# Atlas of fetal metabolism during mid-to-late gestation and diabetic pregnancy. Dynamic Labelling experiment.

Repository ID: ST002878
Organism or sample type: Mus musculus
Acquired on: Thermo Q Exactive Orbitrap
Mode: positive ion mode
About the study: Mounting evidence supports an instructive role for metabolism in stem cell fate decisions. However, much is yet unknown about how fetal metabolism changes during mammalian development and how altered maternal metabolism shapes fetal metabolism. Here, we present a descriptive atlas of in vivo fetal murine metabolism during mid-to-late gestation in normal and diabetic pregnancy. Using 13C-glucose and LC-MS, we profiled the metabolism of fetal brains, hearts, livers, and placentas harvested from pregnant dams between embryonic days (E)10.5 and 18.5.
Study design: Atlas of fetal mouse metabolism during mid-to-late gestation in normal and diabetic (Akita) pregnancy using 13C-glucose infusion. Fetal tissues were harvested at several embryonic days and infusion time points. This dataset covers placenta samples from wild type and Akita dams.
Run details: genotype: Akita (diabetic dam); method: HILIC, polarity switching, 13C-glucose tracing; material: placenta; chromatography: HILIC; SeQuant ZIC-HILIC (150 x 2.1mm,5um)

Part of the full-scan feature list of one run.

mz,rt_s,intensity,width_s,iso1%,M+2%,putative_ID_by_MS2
256.0958,260,1.1e5,19,20,-,
144.1015,264,3.0e7,26,0,-,
262.1638,264,3.1e6,32,12,1,CAR 5:0;O; C12H23NO5 [M+H]+
145.1048,264,2.3e6,26,3,-,
88.0760,264,1.5e5,45,-,-,
76.0761,267,3.1e5,22,-,-,
144.1074,267,2.1e5,23,-,-,
144.1063,267,1.6e5,23,-,-,
139.0498,267,1.2e5,16,-,-,
204.1224,270,7.9e7,28,12,13,C9H18NO4+
145.0490,270,5.8e5,28,9,15,
186.1118,270,5.5e5,12,-,-,
205.1201,270,2.6e5,22,-,-,
85.0278,270,1.6e5,25,-,-,
307.0425,273,2.4e6,15,10,7,
150.0578,273,1.8e6,15,-,-,
133.0314,273,9.8e5,15,-,-,
204.1123,273,4.5e5,28,15,-,
104.0530,273,3.7e5,15,-,-,
85.0289,273,2.8e5,22,-,-,
261.1796,276,2.8e5,12,-,-,
291.0686,276,2.1e5,19,-,-,
137.0453,279,4.3e6,21,6,-,
193.1541,279,3.6e5,9,-,-,C8H21N2O3+
118.0992,279,3.6e5,27,-,-,
118.0703,279,2.6e5,12,-,-,
269.0870,279,2.5e5,19,-,-,
303.1903,279,1.5e5,12,-,-,
118.0812,282,3.2e6,15,-,-,
321.2006,282,1.7e6,18,19,14,C14H29N2O6+
257.1461,282,1.5e6,24,10,-,C10H22N2NaO4+
118.0798,282,1.4e6,15,-,-,
118.0943,282,4.7e5,30,-,-,
119.0930,282,1.3e5,30,-,-,
118.0905,285,3.8e6,30,4,3,
118.0827,285,2.9e6,27,-,-,
188.0700,285,1.3e6,15,12,-,
140.0677,285,9.7e5,21,-,-,
118.0784,285,7.0e5,21,-,-,
205.0965,285,5.5e5,15,-,-,
118.0861,288,5.3e8,30,0,-,
235.1644,288,3.8e7,21,10,1,
156.0416,288,8.4e6,24,5,8,
273.1200,288,5.9e6,24,11,8,C10H22KN2O4+
119.0833,288,2.0e6,30,4,-,
507.2772,288,3.5e5,18,-,-,
352.2425,288,2.0e5,15,-,-,
491.3026,288,1.7e5,15,-,-,
176.0912,288,1.1e5,18,-,-,
119.0894,291,2.9e7,30,8,1,
236.1616,291,2.7e5,21,-,-,
390.1981,291,2.2e5,18,-,-,
118.1037,291,2.2e5,30,-,-,
118.0817,294,3.4e6,30,-,-,
118.0896,294,3.3e6,30,-,-,
94.9298,294,8.0e5,24,-,-,
118.0930,294,6.8e5,30,-,-,
79.0216,294,1.2e5,117,-,-,
118.0968,297,3.7e5,12,-,-,
248.1483,300,5.8e6,18,13,4,CAR 4:0;O; C11H21NO5 [M+H]+
95.0857,300,9.9e4,78,-,-,
112.1121,303,4.7e6,97,-,-,C7H14N+
138.0546,306,4.4e6,19,8,-,C7H8NO2+
186.1120,306,9.8e4,16,-,-,
94.9298,309,1.3e6,16,-,-,
115.0502,309,5.9e5,13,4,-,
133.0605,309,3.7e5,13,5,-,
170.0920,313,2.1e6,16,7,1,C7H12N3O2+
72.0813,313,1.4e6,16,5,-,
166.0858,313,6.9e5,22,10,-,
96.9279,313,2.3e5,25,-,-,
212.0944,316,3.5e6,55,7,4,C7H18NO4S+
250.0501,316,1.1e6,39,7,8,C7H17KNO4S+
119.0896,316,6.6e5,13,-,-,
124.0868,316,4.4e5,16,6,-,C6H10N3+
112.0507,316,1.8e5,20,4,4,
148.0964,316,1.3e5,29,6,-,
282.0476,316,9.4e4,20,10,7,
94.9299,319,1.7e6,10,-,-,
104.0708,319,9.1e5,20,4,-,
176.8748,322,4.7e6,32,1,21,
188.1276,322,2.0e5,22,11,-,C9H18NO3+
94.9299,326,1.8e6,10,-,-,
160.9009,326,1.5e6,50,1,14,
314.7861,326,2.2e5,29,-,-,
298.8123,326,1.6e5,44,-,-,
190.0120,326,1.6e5,16,7,7,
232.8409,326,1.6e5,32,-,-,
216.8671,326,1.0e5,39,-,-,
130.0860,329,9.8e5,19,6,-,C6H12NO2+
176.1277,332,5.9e5,23,8,13,
166.0719,332,2.9e5,16,6,-,
216.1223,332,1.7e5,20,10,-,
204.0276,332,1.0e5,16,-,-,
182.0807,335,2.0e6,13,9,-,
94.9298,335,1.7e6,22,-,-,
136.0753,335,1.0e6,13,8,-,C8H10NO+
165.0542,335,9.7e5,13,9,-,
123.0439,335,4.6e5,13,6,-,
234.1327,335,3.0e5,23,15,4,
119.0490,335,2.7e5,10,-,-,
147.0436,335,1.8e5,13,9,-,
257.9919,335,1.6e5,13,-,-,
70.0655,335,1.3e5,13,-,-,
189.1228,339,1.2e5,13,-,-,
192.1224,339,9.9e4,19,9,-,
112.8958,342,4.2e6,16,-,-,
114.8931,342,1.9e6,16,-,-,
116.8907,342,2.0e5,16,-,-,
262.7570,342,1.6e5,13,-,-,
260.7597,342,1.2e5,13,-,-,
96.9220,342,1.1e5,19,-,-,
116.0705,345,3.6e7,19,0,1,
117.0738,345,2.4e6,19,16,3,
152.0562,345,3.1e5,32,4,-,C5H6N5O+
322.0533,345,2.1e5,16,12,9,
284.0977,345,1.4e5,16,9,-,
336.6890,345,1.0e5,13,-,-,
186.8276,345,9.7e4,13,-,-,
160.0964,348,2.1e6,19,7,-,C7H14NO3+
116.0739,348,2.0e5,16,16,75,
117.0675,348,1.4e5,10,-,-,
116.0760,348,1.1e5,19,-,-,
247.0567,348,9.5e4,13,-,-,
117.0676,351,1.1e5,19,-,-,
94.9298,355,2.1e6,30,-,-,
146.0807,355,5.6e5,16,-,-,C6H12NO3+
143.0811,355,3.7e5,10,-,-,
259.0914,355,2.5e5,13,-,-,C10H15N2O6+
175.1070,358,6.2e5,13,-,-,
262.1274,358,6.0e5,13,19,11,CAR 4:1;O2; C11H19NO6 [M+H]+
171.1122,358,3.8e5,71,-,-,C8H15N2O2+
174.1481,358,2.1e5,16,-,-,C9H20NO2+
144.9271,358,1.6e5,25,-,-,
176.8747,361,8.0e6,28,-,-,
160.9010,361,2.1e6,30,-,-,
178.8728,361,1.7e6,28,-,-,
102.0914,361,6.4e5,9,-,-,
314.7859,361,3.5e5,25,-,-,
232.8409,361,2.6e5,28,-,-,
298.8122,361,2.2e5,28,-,-,
190.1432,361,1.7e5,16,-,-,
370.7521,361,1.3e5,19,-,-,
316.7843,361,1.2e5,25,-,-,
276.8302,361,9.8e4,22,-,-,
162.1175,364,4.1e6,23,8,99,
96.9279,364,3.6e5,36,-,-,
113.1154,364,2.9e5,45,-,-,
216.8670,364,1.5e5,22,-,-,
162.1230,367,9.2e5,20,-,-,
162.0987,367,6.0e5,20,-,-,
522.2762,367,3.3e5,15,-,-,
162.0967,367,3.1e5,23,-,-,
162.8985,367,3.0e5,30,-,-,
122.0809,367,2.3e5,17,-,-,
85.0258,367,1.5e5,20,-,-,
85.0279,367,9.8e4,23,-,-,
162.1119,370,7.1e8,23,8,1,C7H16NO3+
163.1093,370,3.0e6,20,8,-,
102.0915,370,1.3e6,17,8,-,
348.0677,370,7.7e5,14,-,-,
103.0391,370,7.5e5,23,-,-,
386.0231,370,3.2e5,12,-,-,
361.1717,370,2.0e5,12,-,-,
78.9561,370,1.0e5,61,-,-,
279.1901,370,9.3e4,33,-,-,
162.1048,373,5.3e6,20,-,-,
323.2162,373,2.2e6,14,18,-,C14H31N2O6+
162.1027,373,1.9e6,20,-,-,
321.2371,373,1.1e6,14,-,-,
162.1008,373,9.2e5,23,-,-,
274.0910,373,6.6e5,14,-,-,C11H16NO7+
200.0676,373,6.3e5,17,-,-,
160.1273,373,5.9e5,17,-,-,
310.1118,373,5.2e5,14,-,-,
292.1015,373,4.0e5,14,-,-,C11H18NO8+
160.1330,376,1.1e8,20,0,1,
161.1362,376,9.2e6,20,3,-,
195.9765,376,3.6e5,11,-,-,
101.0598,376,2.7e5,17,-,-,
144.9272,376,1.3e5,26,-,-,
146.1171,378,1.3e7,17,7,-,C7H16NO2+
120.0654,378,3.9e6,11,4,-,C4H10NO3+
102.0551,378,1.2e6,11,-,-,
160.1386,378,6.0e5,20,-,-,
74.0605,378,5.0e5,14,-,-,
161.1296,378,3.4e5,17,-,-,
126.0217,381,3.9e7,14,2,4,
201.9330,381,5.0e6,14,-,-,
163.9771,381,3.2e6,11,-,-,
108.0114,381,2.2e6,14,-,-,
251.0356,381,1.7e6,9,-,-,
364.9027,381,1.4e6,14,-,-,
185.9591,381,9.2e5,14,-,-,
144.1016,381,8.5e5,14,-,-,
148.0035,381,8.1e5,14,-,-,
203.9315,381,6.0e5,14,-,-,
288.9912,381,4.4e5,9,-,-,
366.9001,381,4.0e5,12,-,-,
326.9468,381,3.6e5,9,-,-,
257.8989,381,3.5e5,17,-,-,
348.9285,381,3.0e5,12,-,-,
527.8726,381,2.7e5,9,-,-,
489.9167,381,2.4e5,9,-,-,
127.0196,381,1.3e5,14,-,-,
209.0680,381,1.3e5,12,-,-,
169.9853,381,1.1e5,12,-,-,
250.0500,384,5.1e6,12,7,7,C7H17KNO4S+
167.0477,384,3.2e5,12,-,-,
413.0197,384,2.7e5,12,-,-,
126.0266,384,2.5e5,12,-,-,
126.0172,384,2.4e5,9,-,-,
191.1021,384,1.5e5,9,-,-,
241.9253,384,1.3e5,18,-,-,
276.1542,387,4.6e5,12,-,-,C11H22N3O5+
100.0759,387,3.0e5,18,7,-,
87.0444,387,9.2e4,15,-,-,
119.0895,390,2.8e5,31,-,-,
234.9621,390,1.1e5,15,-,-,
178.1067,390,1.1e5,18,-,-,
156.0764,393,1.3e7,18,7,-,C6H9N3O2 [M+H]+
110.0713,393,4.4e6,18,5,-,C5H8N3+
194.0321,393,1.7e5,31,-,-,
157.0735,393,1.4e5,19,-,-,
252.9501,396,3.0e5,13,-,-,
162.1120,399,9.8e6,16,-,-,C7H16NO3+
386.0246,399,9.9e5,16,10,5,
176.1276,399,9.6e5,16,8,-,
559.1560,399,4.1e5,10,22,-,
204.1224,399,2.8e5,25,12,10,C9H18NO4+
113.1154,399,2.7e5,19,-,-,
423.9802,399,2.3e5,13,-,-,
79.0216,399,1.2e5,207,-,-,
408.0064,399,1.2e5,13,-,-,
348.0689,403,6.2e6,13,10,2,
118.0862,403,5.5e6,31,-,-,
136.0615,403,3.7e5,13,-,-,
370.0507,403,2.3e5,13,10,-,
84.0447,403,2.0e5,10,-,-,
116.0706,403,1.9e5,25,-,-,
276.1902,403,1.3e5,19,12,-,
133.0602,406,1.1e6,16,8,-,
90.0552,406,6.1e5,10,-,-,
86.0604,406,1.4e5,13,-,-,
208.9719,406,1.1e5,16,-,-,
87.0557,406,1.1e5,13,-,-,
130.0497,409,1.5e7,22,13,11,C5H8NO3+
147.0760,409,1.3e7,19,12,9,C5H10N2O3 [M+H]+
132.0653,409,2.4e6,16,5,4,
101.0711,409,5.4e5,19,11,9,
222.9874,409,3.0e5,16,11,15,
150.0861,409,2.9e5,19,19,6,
129.0658,409,1.8e5,19,-,-,
279.0466,409,1.4e5,25,14,-,
85.0481,409,1.2e5,25,-,-,
207.0137,409,9.7e4,22,-,-,
148.0732,409,9.4e4,22,-,-,
664.1137,412,1.3e6,12,24,8,
290.0859,412,9.1e5,12,10,-,
123.0552,412,8.3e5,28,7,-,
185.0318,412,7.6e5,22,12,9,
326.1068,412,6.6e5,12,10,-,
288.0736,412,5.6e5,12,-,-,
93.0653,412,5.3e5,12,-,-,
364.0624,412,4.6e5,12,9,-,
213.0978,412,4.4e5,43,10,-,
91.0586,412,2.3e5,28,-,-,
169.0579,412,2.0e5,28,12,10,
348.0879,412,1.6e5,16,-,-,
332.5605,412,1.5e5,16,24,-,
294.0936,412,1.4e5,9,-,-,
702.0695,412,1.3e5,16,-,-,
326.0292,412,1.3e5,12,-,-,
270.0631,412,1.2e5,12,-,-,
171.0759,412,1.2e5,22,-,-,
92.0619,412,1.0e5,13,-,-,
188.1024,412,9.6e4,16,-,-,
110.0271,415,3.4e5,19,-,-,
247.1392,415,3.1e5,19,15,-,
214.0902,415,2.5e5,43,-,-,
346.0454,415,1.8e5,16,-,-,
219.0259,415,1.2e5,35,12,-,
308.0895,418,1.3e6,16,11,5,
351.0673,418,2.4e5,22,12,-,
362.0821,421,2.3e5,21,-,-,
446.1573,421,1.1e5,18,-,-,
473.1176,421,1.1e5,15,-,-,
258.1091,425,3.8e7,21,9,1,C8H21NO6P+
296.0648,425,1.2e7,18,8,6,C8H20NO6P [M+K]+
90.0552,425,4.2e6,15,-,-,
148.0600,425,2.4e6,12,13,10,
104.1071,425,1.5e6,21,5,-,
102.0551,425,3.4e5,15,10,-,
132.0683,425,2.4e5,18,-,-,
284.1051,425,1.7e5,21,-,-,
236.9915,425,1.6e5,21,-,-,
124.9985,425,1.0e5,18,-,-,
133.0796,428,9.8e6,18,2,-,
132.0711,428,1.5e6,15,4,7,
118.0862,428,1.4e6,12,-,-,
132.0806,428,1.1e6,15,-,-,
132.0699,428,5.5e5,18,12,18,
553.1667,428,2.6e5,12,-,-,
537.1927,428,1.6e5,12,-,-,
258.1203,428,1.5e5,15,-,-,
389.1778,428,1.4e5,12,-,-,
132.0764,431,2.2e8,18,0,-,
133.0797,431,1.0e7,24,2,-,
280.0909,431,4.5e6,18,9,2,C8H20NO6P [M+Na]+
133.0735,431,2.6e6,18,4,-,
114.0662,431,1.8e6,18,4,-,
361.1637,431,4.5e5,15,9,-,
170.0321,431,3.8e5,15,-,-,
525.1523,431,2.7e5,15,19,-,
136.0476,431,2.6e5,15,-,-,
115.0502,431,2.2e5,18,-,-,
154.0581,431,2.1e5,12,-,-,
509.1783,431,1.5e5,12,-,-,
343.1631,431,1.3e5,21,-,-,
221.0179,431,1.3e5,18,-,-,
263.1453,431,1.1e5,15,-,-,
230.0950,434,1.2e7,18,9,4,Ergothioneine; C9H15N3O2S [M+H]+
268.0505,434,9.5e6,18,8,9,
252.0768,434,2.2e6,15,9,4,
186.1054,434,2.0e6,18,8,5,C8H16N3S+
497.1381,434,4.0e5,12,23,14,
127.0326,434,2.4e5,18,-,-,
224.0609,434,1.6e5,18,-,-,
459.1823,434,1.4e5,15,-,-,
164.9877,434,1.4e5,18,-,-,
481.1643,434,1.3e5,12,-,-,
231.0927,434,1.0e5,18,-,-,
471.1020,434,9.7e4,12,-,-,
118.0862,437,2.0e6,38,-,-,
110.0713,437,3.1e5,12,5,-,
129.0658,437,2.2e5,15,-,-,
190.1180,440,5.4e5,15,8,-,
88.0396,440,3.7e5,16,-,-,
162.0756,440,1.9e5,16,-,-,
116.0342,440,1.5e5,13,15,-,
413.1600,440,1.1e5,9,-,-,
144.0651,440,1.1e5,26,-,-,
189.1228,440,1.1e5,16,-,-,
217.1289,440,1.0e5,16,-,-,
228.0738,440,9.8e4,12,-,-,
134.0444,443,1.2e6,13,15,8,
106.0500,443,3.6e5,22,-,-,
149.0634,443,2.9e5,13,-,-,
150.0668,443,2.1e5,13,-,-,
222.0285,446,1.3e6,26,5,7,C5H14NO4P [M+K]+
216.0624,446,3.8e5,25,7,-,
184.0643,446,2.0e5,26,-,-,
238.0442,446,1.0e5,22,-,-,
146.0920,449,1.7e6,13,6,1,C5H12N3O2+
275.0515,449,3.0e5,16,10,-,
184.0797,449,1.4e5,29,-,-,
184.0728,453,3.0e7,29,6,1,C5H15NO4P+
160.1077,453,3.0e5,16,6,-,
192.0318,453,2.7e5,16,10,-,
146.0267,453,1.5e5,13,7,17,
124.9997,453,1.5e5,29,-,-,
185.0702,453,1.1e5,29,-,-,
206.0547,456,9.7e5,32,4,1,
262.0496,456,3.3e5,32,5,3,
367.1378,456,1.6e5,23,9,-,
104.0707,459,9.9e5,16,5,-,
87.0444,459,4.5e5,13,5,-,
86.0604,459,3.4e5,16,-,-,
336.1387,459,1.4e5,19,15,-,
88.0760,459,9.5e4,84,-,-,
214.0581,462,3.4e5,19,15,7,
173.0206,462,1.1e5,23,-,-,
100.0759,462,9.3e4,68,-,-,
159.0760,465,1.8e6,19,13,3,C6H11N2O3+
176.1026,465,1.4e6,19,12,3,Citrulline; C6H13N3O3 [M+H]+
198.0843,465,5.0e5,19,14,3,
113.0710,465,1.7e5,19,12,-,
128.9533,465,1.1e5,30,-,-,
152.0484,469,9.5e5,16,3,5,
168.0433,469,4.2e5,13,2,4,
560.0765,469,1.5e5,23,19,-,
489.1125,472,2.4e6,17,14,3,Citicoline; C14H26N4O11P2 [M+H]+
234.0763,472,9.9e5,40,7,4,
511.0945,472,2.4e5,17,15,-,
112.0506,472,1.2e5,16,-,-,
118.0611,475,8.7e6,14,4,1,
101.0347,475,2.7e5,14,-,-,
98.9844,475,2.3e5,30,-,-,
329.1475,475,2.1e5,17,11,-,
325.0418,475,1.7e5,20,9,-,
278.1237,475,1.1e5,20,14,-,
119.0580,475,9.4e4,14,-,-,
218.1492,479,1.9e5,14,9,-,
246.1552,479,1.3e5,20,11,-,
212.0426,479,1.0e5,20,-,-,
568.1824,479,9.8e4,30,22,-,
608.0865,482,7.3e5,17,23,7,
204.0862,482,6.4e5,20,8,-,
138.0546,482,2.2e5,20,8,-,C7H8NO2+
630.0684,482,1.9e5,17,24,-,
